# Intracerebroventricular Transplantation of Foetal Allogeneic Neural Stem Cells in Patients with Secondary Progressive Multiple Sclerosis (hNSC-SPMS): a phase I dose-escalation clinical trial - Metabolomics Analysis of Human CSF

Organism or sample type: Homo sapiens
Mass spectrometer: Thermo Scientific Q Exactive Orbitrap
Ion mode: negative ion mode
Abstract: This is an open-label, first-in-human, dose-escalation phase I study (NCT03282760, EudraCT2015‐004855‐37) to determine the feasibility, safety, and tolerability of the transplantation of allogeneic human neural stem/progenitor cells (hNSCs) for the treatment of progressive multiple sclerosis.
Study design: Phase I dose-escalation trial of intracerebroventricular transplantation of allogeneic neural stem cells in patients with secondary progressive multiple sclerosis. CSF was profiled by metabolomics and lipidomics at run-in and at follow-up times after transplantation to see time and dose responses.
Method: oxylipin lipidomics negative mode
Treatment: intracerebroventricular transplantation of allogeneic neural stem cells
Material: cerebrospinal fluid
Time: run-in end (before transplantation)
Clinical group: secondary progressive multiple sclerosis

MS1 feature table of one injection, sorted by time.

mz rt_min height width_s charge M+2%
413.975 3.10 1.1e5 2 1 -
291.016 3.10 8.0e4 2 - -
385.021 3.10 4.3e4 2 - -
316.057 3.10 4.2e4 2 - -
300.043 3.10 4.0e4 3 - -
439.153 3.10 3.9e4 9 - -
317.054 3.10 2.7e4 2 - -
359.022 3.10 2.6e4 2 - -
368.977 3.10 2.5e4 2 - -
239.092 3.11 1.6e5 3 1 -
195.102 3.11 6.0e4 3 - -
261.075 3.11 2.2e4 2 - -
240.064 3.12 4.6e4 2 - -
249.113 3.13 4.9e4 6 - -
250.982 3.13 2.8e4 66 - -
464.302 3.14 3.1e4 2 - -
221.118 3.16 1.2e5 7 - -
289.106 3.16 3.6e4 7 - -
223.134 3.20 2.3e5 2 1 -
118.926 3.20 4.1e4 2 - -
473.239 3.20 2.9e4 2 - -
215.165 3.20 5.9e4 12 - -
315.181 3.21 1.1e5 4 1 -
253.145 3.22 7.3e4 4 - -
209.154 3.22 1.1e5 4 1 -
116.920 3.22 3.9e4 82 - -
304.915 3.23 2.6e4 83 - -
127.039 3.24 2.9e4 3 - -
118.926 3.25 4.0e4 6 - -
301.024 3.26 4.3e4 6 - -
264.030 3.26 3.4e4 38 - -
427.033 3.26 3.4e4 4 - -
271.192 3.26 2.4e4 11 - -
193.086 3.26 1.3e5 3 - -
300.026 3.26 6.2e4 5 - -
127.039 3.26 2.8e4 1 - -
299.027 3.27 3.1e5 6 - -
255.055 3.27 5.9e4 2 - -
359.022 3.27 5.6e4 3 - -
359.003 3.27 2.7e4 2 - -
521.083 3.27 2.2e4 80 - -
300.043 3.28 2.3e5 2 1 -
316.057 3.28 2.0e5 2 - -
413.975 3.28 1.9e5 2 1 16
434.991 3.28 1.2e5 2 - -
368.977 3.28 1.0e5 2 1 82
684.036 3.28 1.0e5 2 1 -
301.041 3.28 9.6e4 2 - -
292.015 3.28 6.7e4 2 - -
371.066 3.28 6.4e4 108 - -
439.923 3.28 5.9e4 3 - -
246.994 3.28 5.6e4 2 - -
420.958 3.28 5.1e4 3 - -
293.013 3.28 5.1e4 2 - -
559.997 3.28 5.0e4 2 - -
465.111 3.28 5.0e4 149 - -
405.089 3.28 4.5e4 2 - -
399.010 3.28 3.9e4 2 - -
408.932 3.28 3.7e4 2 - -
282.995 3.28 3.6e4 2 - -
215.004 3.28 3.6e4 3 - -
441.919 3.28 3.5e4 3 - -
383.033 3.28 3.3e4 2 - -
487.948 3.28 3.2e4 2 - -
405.027 3.28 3.2e4 2 - -
280.988 3.28 3.1e4 3 - -
156.980 3.28 3.1e4 77 - -
377.021 3.28 2.9e4 1 - -
658.158 3.28 2.6e4 24 - -
458.001 3.28 2.5e4 3 - -
194.049 3.28 2.4e4 20 - -
359.084 3.28 2.3e4 14 - -
385.024 3.28 2.8e5 2 1 13
320.033 3.28 2.5e5 2 - -
686.013 3.28 2.0e5 2 1 31
287.045 3.28 1.6e5 2 - -
375.025 3.28 1.3e5 2 - -
301.006 3.28 1.3e5 2 - -
416.962 3.28 1.3e5 2 1 71
461.960 3.28 1.3e5 2 1 38
357.014 3.28 1.2e5 2 1 -
272.993 3.28 1.1e5 2 - -
227.986 3.28 1.1e5 2 - -
527.021 3.28 1.0e5 2 1 -
454.981 3.28 1.0e5 2 1 -
208.975 3.28 1.0e5 2 - -
419.960 3.28 1.0e5 2 - -
421.084 3.28 9.2e4 2 1 -
154.946 3.28 8.7e4 2 - -
321.030 3.28 7.9e4 2 - -
228.983 3.28 7.7e4 2 - -
400.989 3.28 6.5e4 2 - -
245.996 3.28 6.3e4 2 - -
376.024 3.28 5.7e4 2 - -
371.975 3.28 5.6e4 2 - -
561.975 3.28 5.6e4 2 1 -
364.931 3.28 5.3e4 2 - -
393.053 3.28 5.0e4 2 - -
436.970 3.28 5.0e4 2 - -
451.931 3.28 5.0e4 2 - -
240.064 3.28 4.9e4 3 - -
405.053 3.28 4.9e4 2 - -
431.031 3.28 4.3e4 2 - -
507.031 3.28 4.0e4 2 - -
367.035 3.28 3.7e4 2 - -
159.978 3.28 3.4e4 81 - -
355.029 3.28 3.4e4 2 - -
594.123 3.28 3.4e4 136 - -
410.930 3.28 3.4e4 2 - -
409.932 3.28 3.0e4 2 - -
459.980 3.28 2.9e4 2 - -
397.003 3.28 2.9e4 2 - -
357.006 3.28 2.8e4 1 - -
172.957 3.28 2.8e4 4 - -
441.902 3.28 2.7e4 2 - -
468.977 3.28 2.6e4 2 - -
228.966 3.28 2.6e4 2 - -
345.032 3.28 2.6e4 2 - -
401.951 3.28 2.6e4 2 - -
433.964 3.28 2.4e4 1 - -
145.930 3.29 7.9e4 5 - -
453.012 3.29 4.8e4 2 - -
297.583 3.29 4.2e4 2 - -
385.012 3.29 3.7e4 2 - -
486.950 3.29 3.3e4 2 - -
446.994 3.29 3.2e4 2 - -
135.047 3.29 2.7e4 67 - -
223.377 3.29 2.5e4 2 - -
114.018 3.29 2.3e4 56 - -
227.165 3.29 9.9e4 9 1 -
744.141 3.29 2.3e4 63 - -
127.039 3.31 2.8e4 5 - -
243.124 3.31 2.3e4 4 - -
261.099 3.31 3.6e4 10 - -
204.940 3.32 2.5e4 56 - -
177.091 3.33 3.1e4 4 - -
257.914 3.33 2.2e4 5 - -
115.919 3.34 2.7e5 89 - -
168.835 3.34 2.4e4 5 - -
585.981 3.35 2.5e4 4 - -
329.234 3.37 1.8e5 4 - -
203.060 3.37 8.0e4 69 - -
447.135 3.37 3.0e4 1 - -
384.983 3.38 1.4e5 1 - -
363.925 3.38 2.5e5 6 - -
382.003 3.38 2.0e5 9 - -
655.160 3.38 1.8e5 109 1 -
330.953 3.38 1.6e5 5 - -
530.042 3.39 3.1e5 4 - -
535.036 3.39 2.8e5 5 - -
381.966 3.39 2.2e5 5 - -
146.960 3.39 1.9e5 3 - -
277.034 3.39 1.6e5 4 - -
146.922 3.39 1.3e5 9 - -
327.034 3.39 1.1e5 5 - -
192.980 3.39 2.4e5 3 - -
510.120 3.39 2.2e5 2 - -
464.113 3.39 2.2e5 134 - -
600.026 3.39 1.8e5 4 - -
310.989 3.39 1.7e5 4 - -
286.065 3.39 1.6e5 3 - -
321.982 3.39 1.6e5 2 - -
384.950 3.39 1.5e5 3 - -
357.014 3.39 1.5e5 4 - -
151.005 3.40 2.6e5 3 - -
221.048 3.40 2.2e5 3 - -
375.024 3.40 1.9e5 4 - -
158.977 3.40 1.8e5 11 - -
173.118 3.40 1.3e5 5 - -
351.034 3.40 2.6e5 3 - -
463.234 3.40 2.3e5 3 - -
121.028 3.40 1.9e5 2 - -
150.008 3.40 1.8e5 4 - -
164.926 3.40 1.7e5 104 - -
225.757 3.40 1.6e5 3 - -
287.062 3.40 1.6e5 3 - -
439.922 3.40 1.1e5 3 - -
315.075 3.41 3.1e5 5 - -
581.141 3.41 2.1e5 169 1 -
608.036 3.41 2.0e5 3 - -
365.922 3.41 1.7e5 9 - -
383.010 3.41 1.7e5 2 - -
340.982 3.41 1.6e5 5 - -
222.317 3.41 1.4e5 3 - -
485.996 3.41 1.1e5 5 - -
484.999 3.41 3.2e5 5 - -
218.982 3.41 3.1e5 105 - -
328.956 3.41 2.7e5 7 - -
353.013 3.41 1.7e5 2 - -
729.178 3.41 1.3e5 2 - -
150.066 3.41 1.3e5 6 - -
173.081 3.41 9.8e4 7 - -
127.050 3.41 9.0e4 4 - -
223.677 3.42 2.2e5 3 - -
224.671 3.42 1.5e5 3 - -
143.070 3.42 1.2e5 14 - -
171.027 3.42 9.4e4 28 - -
159.065 3.42 9.2e4 2 - -
375.950 3.42 1.8e5 9 - -
779.365 3.42 1.3e5 2 - -
